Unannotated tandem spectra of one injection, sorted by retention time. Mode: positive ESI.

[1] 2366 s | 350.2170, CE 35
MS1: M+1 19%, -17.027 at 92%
333.2783  27 / 332.2156  999
321.8956  20 / 290.0156  13
258.1012  24 / 253.1458  25
189.0530  29

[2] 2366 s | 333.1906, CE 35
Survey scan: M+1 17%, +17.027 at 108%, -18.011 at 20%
315.2133  999 / 297.1481  889
279.1403  584 / 261.1042  290
249.1118  66 / 243.1834  74
233.1588  16 / 231.1427  40
225.1974  28 / 219.1364  42
215.2253  33 / 207.0936  19
201.0741  23 / 197.1622  17
193.1353  32 / 189.0804  21
183.1241  15 / 173.1249  16
170.9486  22 / 165.0720  16
162.9283  108 / 159.1968  28
151.1527  18 / 147.1313  15
144.9727  101 / 134.9817  221
127.0285  57 / 96.8977  15

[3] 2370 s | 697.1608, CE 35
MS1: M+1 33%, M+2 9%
679.2817  30 / 678.1060  20
665.2541  17 / 643.1403  12
577.1216  11 / 565.1131  42
535.1320  999 / 517.1489  14
473.0781  10 / 449.0272  109
431.3482  19 / 329.0955  24
317.1418  22 / 287.0767  917

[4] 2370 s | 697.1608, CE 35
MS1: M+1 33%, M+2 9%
680.3332  52 / 679.3100  130
666.2999  18 / 665.2667  66
653.2126  23 / 643.2691  16
608.3530  15 / 577.1458  54
566.0409  42 / 565.1725  136
559.0715  21 / 536.1214  510
535.0452  870 / 522.3595  36
520.2212  18 / 518.1027  33
517.1459  22 / 471.7125  19
450.0840  72 / 449.0079  195
432.1471  58 / 431.1132  82
361.2114  17 / 329.1788  54
318.1961  25 / 317.2252  44
288.1867  263 / 287.0549  999

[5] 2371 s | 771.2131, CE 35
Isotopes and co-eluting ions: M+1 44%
301.0675  999 / 286.1167  70
271.1648  19 / 268.0722  22
258.0997  32 / 257.0378  22
230.0506  13 / 229.0888  27

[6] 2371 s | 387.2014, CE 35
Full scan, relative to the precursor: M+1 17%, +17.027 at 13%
369.1635  999 / 358.2339  111
357.2788  78 / 354.7501  141
351.0961  122 / 344.1444  39
343.0625  338 / 341.2141  475
340.3246  130 / 339.2349  43
327.0595  72 / 315.2933  86
294.3159  47 / 285.2576  35
281.2441  76 / 269.0445  125
267.0945  145 / 256.0630  105
247.1528  47 / 244.9887  184
236.9338  39 / 225.1491  280
218.0291  35 / 210.8996  90
207.1047  130 / 167.1081  154
146.9890  68 / 120.9842  71

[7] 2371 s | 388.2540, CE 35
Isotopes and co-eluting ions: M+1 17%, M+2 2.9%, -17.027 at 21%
371.1286  999 / 297.1933  17

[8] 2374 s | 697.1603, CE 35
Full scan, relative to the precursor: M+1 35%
679.1174  21 / 577.0939  14
565.1690  63 / 535.1472  999
521.1573  16 / 517.1076  10
449.0622  71 / 431.2300  37
403.2130  14 / 329.1333  28
317.1865  38 / 287.0891  803

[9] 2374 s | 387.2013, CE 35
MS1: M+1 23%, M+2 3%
369.1808  999 / 359.3247  241
354.9031  33 / 343.0920  117
331.0871  31 / 330.3153  80
329.2212  43 / 327.2793  33
326.2539  128 / 325.1077  25
318.0556  33 / 305.3120  33
298.9254  39 / 287.1658  43
282.7252  165 / 267.1741  91
256.2321  39 / 245.0093  41
242.8444  44 / 225.0455  545
207.0794  405 / 193.1999  212
167.0876  193 / 164.9936  133
149.1870  25

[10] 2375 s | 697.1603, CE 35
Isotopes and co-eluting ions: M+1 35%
680.0967  15 / 679.1581  33
661.1155  11 / 577.1396  15
565.1431  70 / 536.1407  46
535.0543  999 / 449.0779  88
431.1039  32 / 329.1754  32
317.2219  29 / 288.0750  31
287.0916  721

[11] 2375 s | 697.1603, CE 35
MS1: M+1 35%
681.2492  224 / 666.8442  185
655.2908  169 / 636.5272  90
623.1207  69 / 610.3816  70
593.2089  58 / 592.3970  53
566.9020  78 / 543.9810  63
540.5004  46 / 537.6616  55
536.9167  999 / 534.9394  328
522.3857  75 / 476.9064  60
474.5400  63 / 451.2135  172
433.3742  48 / 380.4667  59
358.0847  47 / 331.2675  53
330.2245  59 / 322.3462  47
312.2845  52 / 289.1944  221
288.0584  304 / 287.0832  457

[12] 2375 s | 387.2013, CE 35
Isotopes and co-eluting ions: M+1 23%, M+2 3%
371.1508  999 / 370.3626  136
342.0010  10 / 330.0504  25
297.0859  18 / 226.1700  20
222.2512  10

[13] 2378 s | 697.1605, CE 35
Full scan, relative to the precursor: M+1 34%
679.0633  71 / 653.4425  19
576.9719  12 / 564.9948  143
534.9906  999 / 517.0170  16
449.2805  96 / 448.6794  19
431.0756  28 / 413.1407  15
403.2250  11 / 395.1160  11
353.0435  18 / 329.2414  34
317.0396  94 / 287.1411  901

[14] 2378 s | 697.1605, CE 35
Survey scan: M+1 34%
680.3171  25 / 679.1741  114
654.5826  13 / 653.2910  14
610.9444  11 / 576.9086  23
566.2293  41 / 565.0759  122
536.1138  151 / 535.0244  999
521.3004  19 / 518.4967  28
516.9492  16 / 450.3522  23
449.0540  101 / 431.1451  44
403.1811  11 / 395.2275  15
383.0729  12 / 353.2426  16
329.1154  36 / 317.2159  58
288.1048  102 / 287.0452  740

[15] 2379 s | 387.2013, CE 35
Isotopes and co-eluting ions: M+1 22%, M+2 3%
378.8972  23 / 371.1817  999
344.3111  12 / 330.2821  90
326.3318  17 / 316.3488  21
303.2747  25 / 253.0678  11
245.2073  15 / 235.9775  18
221.2040  14 / 213.0258  17
208.1834  40 / 192.1192  13
190.1256  11

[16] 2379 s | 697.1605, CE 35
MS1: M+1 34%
681.3871  377 / 676.9905  101
667.3078  137 / 655.2975  183
619.0652  107 / 608.0475  107
595.1902  138 / 567.3373  149
565.9662  118 / 561.1619  174
555.5154  204 / 551.2791  116
537.2408  796 / 536.0392  194
535.2372  139 / 521.3131  157
519.8087  194 / 517.0394  230
501.2616  127 / 477.1962  242
450.2348  210 / 366.3777  238
364.1853  117 / 342.2440  268
289.1568  505 / 288.1371  341
287.2474  999 / 236.2992  157

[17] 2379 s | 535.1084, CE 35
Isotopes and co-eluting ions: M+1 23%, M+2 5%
449.1499  106 / 287.0688  999

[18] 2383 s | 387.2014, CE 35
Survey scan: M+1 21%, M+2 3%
373.2468  24 / 371.2735  999
370.6671  380 / 365.7188  16
364.8071  35 / 361.2650  41
344.0727  35 / 341.3320  54
330.2284  19 / 328.2023  28
325.2749  23 / 322.9124  27
321.1000  22 / 303.3373  17
300.3125  21 / 297.1184  27
270.1214  17 / 260.0524  24
242.7632  43 / 232.0261  21
226.1431  45 / 224.9043  51
217.7724  25 / 209.1307  18
208.0690  45 / 174.0982  40
171.0560  17 / 167.9240  29

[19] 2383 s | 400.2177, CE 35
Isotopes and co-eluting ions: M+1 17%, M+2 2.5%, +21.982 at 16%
391.2917  278 / 383.7252  590
382.1035  999 / 372.8783  233
367.9301  121 / 363.9612  101
356.9282  131 / 353.1518  575
352.3404  336 / 349.9374  126
341.1918  146 / 339.9097  252
338.1858  112 / 334.3646  219
327.8019  204 / 326.1378  145
318.6601  317 / 306.2084  219
295.3275  210 / 294.2107  213
285.9683  262 / 259.1182  448
255.1481  238 / 252.1847  227
238.0868  518 / 220.9882  160
179.8598  170 / 148.9309  147

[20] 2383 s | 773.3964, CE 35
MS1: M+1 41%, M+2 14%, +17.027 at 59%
761.4402  408 / 755.0992  929
729.5346  387 / 641.1226  440
630.1037  278 / 618.5264  79
610.2044  106 / 597.4769  463
593.0179  88 / 580.2927  114
578.7868  112 / 575.2495  139
561.3489  210 / 548.9213  134
530.2390  139 / 479.3439  190
449.1668  144 / 439.0664  128
438.2225  78 / 411.7117  163
303.1700  650 / 302.1209  571
301.1466  999 / 296.9784  73
287.2158  175 / 272.2899  124
270.9975  147 / 270.3338  68

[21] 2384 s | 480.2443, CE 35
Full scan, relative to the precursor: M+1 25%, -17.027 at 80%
469.4561  80 / 463.0276  85
462.3118  455 / 458.2971  53
449.9655  72 / 436.1888  103
421.1404  73 / 408.3053  42
382.1501  54 / 360.2553  60
359.0751  999 / 356.1719  96
341.1407  290 / 330.9959  49
327.0609  62 / 323.0787  180
318.2173  240 / 310.9975  72
300.1288  162 / 294.9859  105
291.3044  48 / 287.0906  59
283.1025  106 / 273.0461  58
207.0949  44 / 193.0662  47
168.9618  55 / 137.0649  59

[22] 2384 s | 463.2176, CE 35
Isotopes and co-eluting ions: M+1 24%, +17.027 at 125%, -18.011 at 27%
445.8153  23 / 445.1576  96
435.2000  15 / 427.2110  20
419.3339  260 / 418.2841  31
400.1271  12 / 392.7364  11
361.2500  22 / 339.3146  12
330.9037  31 / 321.1140  14
301.1922  999 / 230.1465  10
160.0382  11

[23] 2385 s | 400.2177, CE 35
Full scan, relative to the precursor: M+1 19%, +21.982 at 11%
391.0199  154 / 385.9423  58
383.0749  119 / 382.1414  999
375.8987  54 / 372.9665  80
358.8607  93 / 354.3903  100
341.8782  66 / 339.8252  70
338.7837  120 / 323.1035  56
318.7187  111 / 304.1401  136
282.0466  35 / 279.1135  38
276.2608  40 / 271.0848  39
268.0215  86 / 259.2084  39
250.2424  33 / 238.1718  145
213.2386  38 / 204.1116  42
189.8947  61 / 181.8013  49
148.9880  51 / 134.0862  52

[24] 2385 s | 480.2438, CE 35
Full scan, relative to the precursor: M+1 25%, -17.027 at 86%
462.9156  51 / 462.1963  162
450.1552  56 / 436.3014  118
434.6552  31 / 365.3317  26
361.1512  35 / 359.0593  999
341.0656  205 / 339.3028  30
326.0966  26 / 323.1728  82
318.0204  173 / 311.1836  30
300.1537  173 / 295.0272  43
291.0717  25 / 282.2996  82
273.0671  96 / 245.0357  23
239.9638  25 / 236.9694  34
235.1546  33 / 230.9986  28
192.9952  34 / 187.1391  33
179.0180  25 / 169.0983  43

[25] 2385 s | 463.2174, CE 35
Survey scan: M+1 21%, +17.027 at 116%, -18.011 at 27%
454.3369  18 / 449.6683  17
445.2995  121 / 433.2995  22
419.3008  149 / 417.1923  14
410.2087  10 / 403.1487  19
396.8672  25 / 391.3204  27
379.3646  11 / 373.0955  18
361.2005  13 / 342.3147  20
331.1616  58 / 325.2440  11
301.0152  999 / 285.2424  12
284.0435  17 / 283.2366  10
255.0917  11

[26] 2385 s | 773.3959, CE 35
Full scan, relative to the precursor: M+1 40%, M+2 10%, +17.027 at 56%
755.2885  950 / 738.6556  95
725.2645  73 / 691.4319  154
658.2891  207 / 650.1741  142
649.0054  80 / 641.0894  207
623.3971  99 / 611.3898  279
597.2598  439 / 582.2230  369
575.0562  78 / 561.1919  293
549.1209  95 / 540.3645  142
537.1696  124 / 507.1445  76
445.2542  82 / 399.1780  121
308.1086  76 / 303.0310  265
301.9731  652 / 301.2273  999
287.1365  634 / 286.0963  201
272.3286  136 / 253.1811  81

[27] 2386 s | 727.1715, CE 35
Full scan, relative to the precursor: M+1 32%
709.1121  32 / 708.1670  18
595.2201  13 / 565.0862  270
547.2321  120 / 503.2919  13
484.9741  12 / 479.1080  952
461.0679  48 / 433.2135  13
425.2809  11 / 359.2005  62
317.1577  999 / 302.1702  25
231.2626  10

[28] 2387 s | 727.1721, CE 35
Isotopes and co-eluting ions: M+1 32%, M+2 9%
709.2777  46 / 708.3296  19
607.0347  11 / 565.1806  314
564.5222  27 / 547.2702  80
546.6624  11 / 485.3370  15
479.1208  973 / 460.8887  31
425.1392  15 / 359.1849  60
317.1209  999 / 302.0868  17

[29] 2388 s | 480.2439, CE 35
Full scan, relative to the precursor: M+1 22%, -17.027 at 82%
463.2219  73 / 462.1446  254
444.4455  81 / 442.8142  73
436.3937  35 / 420.3199  30
393.1365  44 / 364.7750  31
359.1386  999 / 351.0721  60
341.0240  175 / 330.9230  32
330.0988  39 / 329.0758  70
327.1041  27 / 318.1628  215
317.2179  54 / 299.9278  80
294.9072  60 / 283.1051  31
281.9672  58 / 277.2854  26
272.7177  75 / 255.0859  39
235.0780  48 / 179.0757  28
169.0972  49 / 150.0465  31

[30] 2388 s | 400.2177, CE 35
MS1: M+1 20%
385.9302  52 / 383.2338  346
382.3477  999 / 372.1201  42
370.1482  77 / 365.2502  158
364.3202  257 / 354.0359  316
334.2628  53 / 300.2570  155
298.2057  57 / 296.1478  96
294.9276  306 / 293.0382  67
292.2576  62 / 274.0511  42
259.0211  72 / 253.1109  88
246.2633  67 / 238.2396  62
224.9314  67 / 223.9795  47
220.9675  67 / 217.1487  72
196.9316  76 / 193.8438  81
192.9182  320 / 115.0549  103

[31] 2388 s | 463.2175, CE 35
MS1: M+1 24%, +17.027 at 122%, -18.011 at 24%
454.3134  13 / 447.4899  10
446.4720  12 / 445.1678  113
434.1205  11 / 427.2360  19
419.3214  218 / 375.3138  11
343.3481  12 / 305.2613  14
301.1100  999 / 298.6850  17
287.1717  12 / 284.2835  11
283.3126  13 / 263.1617  10
204.1238  11 / 151.0390  16

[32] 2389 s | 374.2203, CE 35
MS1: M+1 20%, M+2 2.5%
365.0011  139 / 360.0054  207
358.9259  71 / 357.2785  421
356.1817  999 / 347.1799  338
345.9476  338 / 332.0274  331
328.2538  139 / 323.1041  139
321.2458  239 / 319.3017  81
309.0576  110 / 308.2495  257
297.3618  134 / 282.1899  101
276.0565  192 / 270.2274  111
263.2899  130 / 232.1626  110
231.1610  158 / 172.9417  110
123.9832  179

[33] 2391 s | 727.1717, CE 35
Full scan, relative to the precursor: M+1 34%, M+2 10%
709.2878  44 / 708.4021  56
661.1971  11 / 577.4738  10
565.1306  601 / 547.1448  48
503.2179  18 / 485.0756  21
479.1022  859 / 460.9943  69
413.2780  11 / 383.1498  16
359.1561  91 / 317.1691  999
302.0518  13

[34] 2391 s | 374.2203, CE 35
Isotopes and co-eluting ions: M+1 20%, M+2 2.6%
357.0541  491 / 356.1711  954
347.2014  109 / 344.3358  90
339.0448  811 / 338.3115  181
328.1070  375 / 321.3211  119
315.2029  262 / 301.0871  105
296.9609  999 / 291.2902  152
288.2430  109 / 286.2395  99
268.7215  501 / 251.1351  147
238.1865  270 / 235.1200  109
226.9502  99 / 215.9519  114
183.9676  305 / 147.0016  166

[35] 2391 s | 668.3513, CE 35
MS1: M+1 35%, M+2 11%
614.8872  190 / 614.2342  26
579.2546  22 / 453.0272  999
410.9731  96 / 323.0605  13
288.1550  24 / 287.0942  24
278.8384  44 / 235.0556  62
190.9684  42

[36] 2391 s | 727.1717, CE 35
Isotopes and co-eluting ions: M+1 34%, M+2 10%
709.7496  66 / 700.9629  62
692.4565  74 / 684.2165  73
666.3125  63 / 608.2001  50
605.2397  205 / 596.3429  100
595.4382  48 / 566.3058  603
565.5606  458 / 556.0695  60
549.3508  52 / 548.1920  284
544.1215  114 / 485.1774  175
480.1401  876 / 479.1912  596
462.2511  146 / 461.4381  111
453.2562  54 / 426.2595  61
401.2748  47 / 384.0292  95
359.1711  74 / 318.0708  999
317.1469  904 / 301.1563  77

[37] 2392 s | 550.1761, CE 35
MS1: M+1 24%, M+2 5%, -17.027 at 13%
533.2309  999 / 514.6652  17
505.1852  52 / 497.1905  69
496.3351  20 / 478.9063  26
463.0786  15 / 424.9706  140
424.3690  28 / 407.0085  197
406.3760  74 / 388.9046  221
374.1420  47 / 370.9238  23
338.8983  203 / 320.9268  86
320.1946  20 / 303.0776  84
302.1464  206 / 301.1093  806
273.0894  20 / 266.8937  19
260.8854  26 / 248.9394  108
230.9547  131 / 217.1005  21
212.9602  23 / 199.1040  20

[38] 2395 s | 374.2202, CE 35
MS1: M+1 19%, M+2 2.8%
356.7465  70 / 355.6972  38
339.0523  999 / 321.0865  857

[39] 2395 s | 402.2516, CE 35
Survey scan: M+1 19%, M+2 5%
339.0918  85 / 338.3759  29
321.0967  999 / 232.9190  21

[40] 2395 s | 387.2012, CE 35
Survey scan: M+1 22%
379.3500  97 / 377.7681  364
370.2466  309 / 369.1475  999
360.0843  142 / 359.2766  205
357.4352  93 / 355.0665  256
345.7948  117 / 343.1978  870
342.3850  160 / 341.3791  114
328.9345  245 / 327.3839  216
321.1588  97 / 309.2108  647
285.1726  176 / 283.7613  232
281.1280  133 / 258.1517  224
251.0016  101 / 249.2228  94
214.0510  81 / 213.1588  118
199.0824  143 / 193.0449  89
161.0736  84 / 149.1046  87

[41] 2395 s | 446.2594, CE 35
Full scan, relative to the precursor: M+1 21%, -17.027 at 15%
429.1956  999 / 411.2063  44
323.0251  14

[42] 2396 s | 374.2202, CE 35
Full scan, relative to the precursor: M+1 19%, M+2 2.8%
365.7756  338 / 361.1182  106
359.8242  145 / 358.3039  260
357.2173  999 / 348.2011  164
347.4163  188 / 346.6781  80
342.9668  96 / 341.7443  349
331.2710  173 / 329.3319  323
321.2426  220 / 317.8714  87
315.3242  205 / 314.2314  180
313.2757  184 / 305.1418  141
297.2335  495 / 293.7209  129
289.2696  129 / 269.2501  75
241.0699  112 / 213.0657  287
211.1823  183 / 198.9703  111
134.8421  196 / 132.0656  107

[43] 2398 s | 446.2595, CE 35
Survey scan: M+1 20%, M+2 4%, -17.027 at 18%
429.1520  999 / 411.1341  43
323.0204  11

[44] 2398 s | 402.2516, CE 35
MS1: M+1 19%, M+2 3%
338.9286  103 / 338.2619  22
321.0175  999 / 233.0423  14

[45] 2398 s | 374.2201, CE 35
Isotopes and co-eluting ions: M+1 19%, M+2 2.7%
366.7998  90 / 365.7691  131
358.1895  119 / 357.3218  999
356.3828  194 / 352.7219  244
348.3870  313 / 347.3623  115
344.7227  109 / 343.9238  87
343.0479  491 / 339.8972  462
333.4023  393 / 331.2372  762
329.1933  385 / 319.2488  118
315.3854  86 / 309.0380  181
301.1117  182 / 297.0692  96
268.9265  82 / 262.1378  71
252.9357  192 / 239.1785  71
235.2624  103 / 231.1472  134
211.2285  258 / 174.8217  169

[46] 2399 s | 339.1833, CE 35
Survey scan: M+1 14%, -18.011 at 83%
324.2463  39 / 321.2283  999
311.2303  192 / 309.8455  42
308.9850  31 / 307.3270  97
303.1866  27 / 294.1357  45
293.1303  42 / 285.1185  82
283.1983  81 / 279.0891  162
275.1919  172 / 264.2353  58
255.1082  33 / 251.2082  43
249.0613  50 / 234.1665  38
217.1844  155 / 201.1447  73
198.9118  71 / 187.0425  85
177.0617  96 / 171.1474  59
148.9915  38 / 144.8757  76
122.8426  69 / 105.0702  44

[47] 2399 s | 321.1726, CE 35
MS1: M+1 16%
303.0803  56 / 278.9298  24
277.1112  154 / 275.9221  10
275.1036  13 / 235.1303  120
232.9802  611 / 232.2265  44
231.0280  10 / 217.1389  22
190.9831  226 / 189.1335  320
146.9196  214 / 145.0269  999
102.9142  83 / 100.9599  17

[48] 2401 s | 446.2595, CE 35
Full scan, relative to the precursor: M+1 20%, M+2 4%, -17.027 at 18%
429.1829  999 / 411.1014  37

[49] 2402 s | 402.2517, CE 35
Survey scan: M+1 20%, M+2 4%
338.9322  115 / 338.1973  17
321.0166  999 / 233.0921  16

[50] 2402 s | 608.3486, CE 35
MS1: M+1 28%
429.1102  999 / 411.0242  14
385.2600  26 / 341.2102  29
322.9250  11 / 309.2542  14
265.0545  16 / 221.1039  14

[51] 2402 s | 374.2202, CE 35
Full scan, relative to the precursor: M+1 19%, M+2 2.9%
365.7163  148 / 360.9417  80
359.9733  40 / 358.3472  52
357.1999  999 / 348.3845  39
347.1109  417 / 341.9806  147
339.1951  74 / 338.4038  73
334.9385  91 / 331.0158  317
329.3601  83 / 325.0121  104
322.3159  144 / 312.9813  92
308.2007  56 / 297.0984  82
290.9231  62 / 285.8769  40
264.9194  75 / 257.0087  37
243.2315  37 / 239.1987  37
229.0085  63 / 212.9036  151
192.9612  77 / 185.0884  56

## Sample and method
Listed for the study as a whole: Petroselinum crispum, blank sample
MS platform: LTQ-FT (Thermo Fisher Scientific)
Run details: organism: Petroselinum crispum; cultivar: Paramount; treatment: greenhouse grown, 34S labeled; tissue: shoot
Project: LC-MS analysis of parsley
Repository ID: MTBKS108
